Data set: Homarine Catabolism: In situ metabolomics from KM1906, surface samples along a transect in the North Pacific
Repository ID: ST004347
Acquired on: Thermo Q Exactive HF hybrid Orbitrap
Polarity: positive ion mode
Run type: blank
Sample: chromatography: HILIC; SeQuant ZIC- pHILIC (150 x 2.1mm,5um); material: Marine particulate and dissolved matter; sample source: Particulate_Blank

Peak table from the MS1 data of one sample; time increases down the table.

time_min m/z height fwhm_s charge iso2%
2.26 317.110 7.5e4 4 - -
2.26 153.091 7.1e4 7 - -
2.26 217.107 6.6e4 11 - -
2.26 201.112 6.5e4 7 - -
2.26 164.071 6.4e4 5 - -
2.26 196.097 6.3e4 19 - -
2.26 359.243 6.0e4 4 - -
2.26 138.055 5.9e4 7 - -
2.26 292.212 5.6e4 5 - -
2.26 93.070 5.5e4 27 - -
2.26 213.113 5.3e4 8 - -
2.26 300.181 5.3e4 8 - -
2.26 171.102 5.2e4 7 - -
2.26 228.123 5.1e4 6 - -
2.26 298.165 4.7e4 7 - -
2.26 248.164 3.8e4 5 - -
2.26 152.107 3.8e4 12 - -
2.26 98.061 3.5e4 16 - -
2.26 197.129 3.5e4 23 - -
2.26 330.264 3.4e4 22 - -
2.26 101.060 3.3e4 55 - -
2.26 211.108 3.1e4 30 - -
2.26 216.123 3.0e4 7 - -
2.26 121.102 3.0e4 43 - -
2.26 263.111 2.6e4 4 - -
2.26 160.023 2.4e4 17 - -
2.28 230.248 9.1e4 26 - -
2.28 315.301 8.9e4 16 - -
2.28 135.081 8.4e4 10 - -
2.28 168.102 8.4e4 7 - -
2.28 82.066 7.8e4 38 - -
2.28 125.096 6.3e4 5 - -
2.28 107.086 6.2e4 7 - -
2.28 253.128 6.1e4 6 - -
2.28 270.155 4.2e4 6 - -
2.28 125.082 3.9e4 12 - -
2.28 88.096 3.7e4 62 - -
2.28 304.176 2.4e4 7 - -
2.29 156.102 7.0e4 14 - -
2.29 102.034 7.0e4 20 - -
